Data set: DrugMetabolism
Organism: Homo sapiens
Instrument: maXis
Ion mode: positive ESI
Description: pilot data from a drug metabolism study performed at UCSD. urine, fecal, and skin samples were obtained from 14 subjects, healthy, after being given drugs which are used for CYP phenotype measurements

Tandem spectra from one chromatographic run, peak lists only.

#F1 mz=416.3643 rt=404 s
strong (>30%): 416.3626 151.0726
medium (5-30%): 191.1050 80.9479 119.0852 150.0655 197.0809 248.9874 376.9653 398.1721 178.0965 190.0208 190.9073 250.9773 344.7922 355.3777 401.4043 325.1259 360.8507 274.8790 299.1273 356.1360 291.8814 164.0869 233.0727 411.9632 82.9440 124.0887

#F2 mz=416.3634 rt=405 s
strong (>30%): 416.3645
medium (5-30%): 151.0748 150.0662 80.9475 289.1414 191.1068 153.0840
weak (<5%): 220.1466 272.9616 219.0894 192.0233 414.3322 185.8721 312.9940 107.9651 151.0437 152.0775 414.2670 414.2931 177.0911 347.1049 283.2590 221.2362 369.8296 213.9896 240.0419

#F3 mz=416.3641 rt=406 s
strong (>30%): 416.3616 151.0759
medium (5-30%): 80.9475 119.0841 191.1019 150.0639 190.0522 216.9249 161.0566 192.1152 162.9094 283.0315 373.3106 129.9370 166.0965 250.8877 331.9233 90.9787 135.0731
weak (<5%): 163.1074 228.9116 120.0835 162.0500 82.9446 312.9364 178.0934 213.0300 314.9449

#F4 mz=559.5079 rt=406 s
strong (>30%): 559.5126
medium (5-30%): 557.2782 524.3995 330.8519 419.2353 223.8443 247.8999 556.5818 270.9707 157.0851 182.0854 217.0746 380.8865 387.0681 436.9424 358.0797 399.9821 521.5195 521.7857 386.6798 223.8873 289.1530 293.9929 146.9376 229.8887 108.8664 557.0879 200.8333

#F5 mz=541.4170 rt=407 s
strong (>30%): 541.4220
medium (5-30%): 538.5375 256.8228 299.3000 203.9431 254.8766 107.9664 539.1572 539.5475 538.2791 170.0391 221.0366 243.9470 244.9849 371.9940 376.7302 90.9772 144.9593 231.2307 471.1364 147.0006 228.7985 304.7968 373.1863 504.4864 269.9494 349.2881 482.2672

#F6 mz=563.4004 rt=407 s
strong (>30%): 563.3986 560.5160
medium (5-30%): 561.4799 198.1087 239.2332 505.4590 140.9969 282.2762 281.2924 82.9458 177.0543 223.8736 369.1899 111.0022 185.0053 291.0036 411.9391 337.2330 524.7756 529.4936 393.3040 366.9707 558.7668 80.9470 196.8535 200.8564 254.8258 278.8114

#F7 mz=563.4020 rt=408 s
strong (>30%): 563.3989 561.5093
medium (5-30%): 282.2746 560.5145 330.8425 310.3096 283.2777 236.1310 107.9670 198.8590 446.9342 433.9004 149.0872 520.4115 213.0076 328.8402 398.8162 281.3065 393.1505 560.8972 90.9753 282.8137 507.4492 327.3387 503.4851 329.8229 525.3928 541.3224

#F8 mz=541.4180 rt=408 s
strong (>30%): 541.4211
medium (5-30%): 283.2827 80.9489 485.4665 129.9842 161.1320 236.8163 257.2642 254.9629 348.8991 208.8872 183.0436 538.5352
weak (<5%): 527.4516 539.5189 258.8970 254.8138 90.9752 182.1451 339.0609 458.3403 184.8866 258.8227 300.3065 372.7626 450.2018 524.4184 539.2928

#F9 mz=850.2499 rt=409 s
strong (>30%): 371.0970 429.0891 355.0658 356.0680 281.0483 359.0258 223.0641 358.0683 372.0978
medium (5-30%): 445.1143 430.0827 612.8936 191.1465 299.0646 282.0497 373.0905 621.3607 266.9990 346.9687 265.0141 352.8034 390.1056 268.9854 503.0938 447.1055 272.0079 224.0637 283.0497

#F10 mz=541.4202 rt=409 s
strong (>30%): 541.4186
medium (5-30%): 80.9467 258.9509 539.2910 449.9708 505.1850 312.0425 250.0822 538.5336 299.3112 503.4756 97.1010 129.9367 295.2610 329.8023 335.9060 465.1649 538.6226 281.2949 500.9914 245.1118 368.9808 476.3517 516.9954 212.8930 379.3233 220.9610 269.1253

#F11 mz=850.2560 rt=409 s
strong (>30%): 355.0696 371.0984 356.0716 445.1215 372.0956
medium (5-30%): 187.9901 281.0550 359.0284 446.1188 299.0527 265.0145 429.0861 265.8498 370.1444 289.9009 373.0962 357.0692 360.0278 847.0466 389.1129 235.2004 223.0618 344.9836 355.0101 360.9531 417.0317 426.1357 727.6453

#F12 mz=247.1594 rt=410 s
strong (>30%): 124.0859
medium (5-30%): 80.9473 165.1146 206.1410 129.9381 189.1036 166.1073 205.0686 199.9838 117.9537 125.0817
weak (<5%): 191.0237

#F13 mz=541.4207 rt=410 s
strong (>30%): 541.4236
medium (5-30%): 256.2598 538.2500 254.8223 299.0485 254.9908 371.1665 247.8602 494.1957 423.2440 281.2955 256.8042 243.9428 403.3983 249.1778 300.3093 300.9336 114.0644 495.0102 538.5497 539.4319 219.2131 264.8585 399.7484 283.2797 231.0527 237.1111 308.8541

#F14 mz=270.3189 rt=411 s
strong (>30%): 254.2478 208.8857 102.1283 82.9460

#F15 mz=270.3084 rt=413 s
strong (>30%): 126.0568 190.1054 254.2458 189.9964 212.1319 213.9838 156.9935

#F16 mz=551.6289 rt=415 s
strong (>30%): 551.6282
medium (5-30%): 298.3505 512.4113 175.1454 82.9466 413.2676 115.9649 323.2400 490.1227 492.9753 325.1978 509.7077 316.0427 352.1784 120.9731 348.9317 80.9464 345.2279 209.1275 244.0394 408.3797 450.2219 471.4494 501.9427 549.3084 228.0200 433.9650 162.1378

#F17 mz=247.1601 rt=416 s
strong (>30%): 124.0865
medium (5-30%): 247.1590 129.9421 143.0626 181.9753 165.1114 233.8750 125.0911
weak (<5%): 190.0973 230.9038 80.9473

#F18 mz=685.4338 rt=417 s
strong (>30%): 685.4398
medium (5-30%): 683.5551
weak (<5%): 683.5123 468.7521 517.8889 518.9297 323.9582 547.3126 641.4359 682.5355 345.8365 500.8226 608.1980 107.9667 232.1012 309.7621 349.8314 647.3556 462.8524 516.8284 247.8541 304.9744 409.1944 80.9467 402.7222 628.9525 475.7404 510.1024

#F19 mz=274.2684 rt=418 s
strong (>30%): 274.2693
medium (5-30%): 261.1493 160.0833 229.1468 218.8599 191.0228 80.9447 234.8917

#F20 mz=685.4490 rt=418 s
strong (>30%): 647.4642 184.2127 605.9849 667.0068 284.8122 529.2754 360.1613 571.4216 683.5572 409.1748 661.9978 400.9126 433.2840 651.2277 568.4486 127.1410 398.2556 422.9860 411.3097 468.9869 625.4496 683.3717 198.8560 648.4458 254.8267 647.3600 323.1241
medium (5-30%): 682.5237

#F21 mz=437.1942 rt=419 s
strong (>30%): 437.1932
medium (5-30%): 115.9591 207.0971 435.3112 158.9666 249.2189 434.3631 379.3072 322.1428 243.0547 242.8931 137.0601 269.1203 417.0105 435.2109

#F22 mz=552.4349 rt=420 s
strong (>30%): 550.6280
medium (5-30%): 298.3390 145.1024 159.9730 123.1218 175.1409 196.1646 211.1450 549.4947 552.4305 223.0926
weak (<5%): 293.9944 367.9224 550.2686 147.1150 311.0212 308.9536 219.1349 223.8838 224.0720 187.1492 494.2336 550.5660 109.0963 550.7236 189.1672 305.0241 461.3723

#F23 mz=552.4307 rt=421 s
strong (>30%): 550.6282
medium (5-30%): 552.4300 460.3663 313.2979 134.1061 164.0798 107.9657 266.1974 131.0825 208.1214 298.3462 230.1690 471.0425 267.1054 271.2215 119.0848 149.0926 296.3292
weak (<5%): 363.1703 121.0978 229.0818 212.1510 283.1657 207.1021 349.2593 525.9557 161.1326 267.2030

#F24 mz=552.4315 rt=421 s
strong (>30%): 550.6241
medium (5-30%): 552.4272 241.1942 431.3232
weak (<5%): 261.8885 404.3214 272.0524 119.0926 156.0963 178.0828 197.0779 322.2549 412.9792 179.0716 226.0628 498.5036 519.6216 417.3272 460.3654 82.9445 170.9966 265.1761 159.1228 207.2044 255.1796 323.2701 384.7673 365.0504

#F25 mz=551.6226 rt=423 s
strong (>30%): 460.3699 142.9363 299.3506 445.3452 210.1397 144.9324 206.1057 297.8496 301.2046 119.0845 143.0840 253.1897 381.7398 217.0846 255.2069 310.1764 348.2944 255.1386 125.0842 533.5019 538.4337 277.2932 437.1779 548.7001 123.0402 155.0801 258.8067 450.1509

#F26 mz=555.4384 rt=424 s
strong (>30%): 555.4367
medium (5-30%): 553.4383 553.6415 513.0059 462.3643 171.1154 107.0863 552.4380 461.3814 173.1291 552.3829 89.0614 256.8131 552.5629 386.8441 107.9669 201.1716 219.1651 511.2710 356.3000 190.1763 535.7850 437.2047 149.1245 196.1525 460.3538 461.3515 512.9294

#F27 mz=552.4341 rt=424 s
strong (>30%): 550.6304
medium (5-30%): 460.3715 196.8666 552.4294 157.1018 159.1164 142.9357 120.0875 550.3389 95.0837 147.1177 361.2514 535.4367
weak (<5%): 303.2187 239.1703 433.9862 261.9998 447.3497 450.3192 169.1014 177.1267 234.1806 461.3824 80.9478 177.1641 462.3812 489.0009 161.1295

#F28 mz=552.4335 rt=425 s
strong (>30%): 550.6318
medium (5-30%): 552.4378 460.3716 195.1167
weak (<5%): 142.9364 183.1166 80.9456 461.3891 549.4969 149.9568 145.0997 264.9853 281.2256 550.3643 161.1302 229.0558 80.0615 168.0949 514.4254 265.1980 270.2297 550.5091 207.1108 511.2841 493.5146 82.9436 95.0912 122.1081

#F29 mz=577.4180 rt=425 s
strong (>30%): 577.4147 575.4919
medium (5-30%): 164.9196 575.4162 190.9006 561.5207 443.2198 205.1259 513.4395 405.2252 461.6841 256.8281 532.8210 411.3748 361.8527 288.1455 394.0125 356.7731 574.3971 198.0479 221.0254 414.1519 451.3861 464.8973 499.7068 520.7177 575.3049 497.2664

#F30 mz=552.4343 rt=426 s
strong (>30%): 550.6281
medium (5-30%): 552.4341 460.3714 461.3741 142.9370 177.1683 203.1854 119.0853 80.9474 298.3396
weak (<5%): 175.1507 283.2111 161.1295 197.1329 175.1149 209.1285 265.1899 437.1878 159.1199 460.3139 513.4167 108.0940 181.0840 303.2117 171.1129 267.2048 120.0930 135.0028
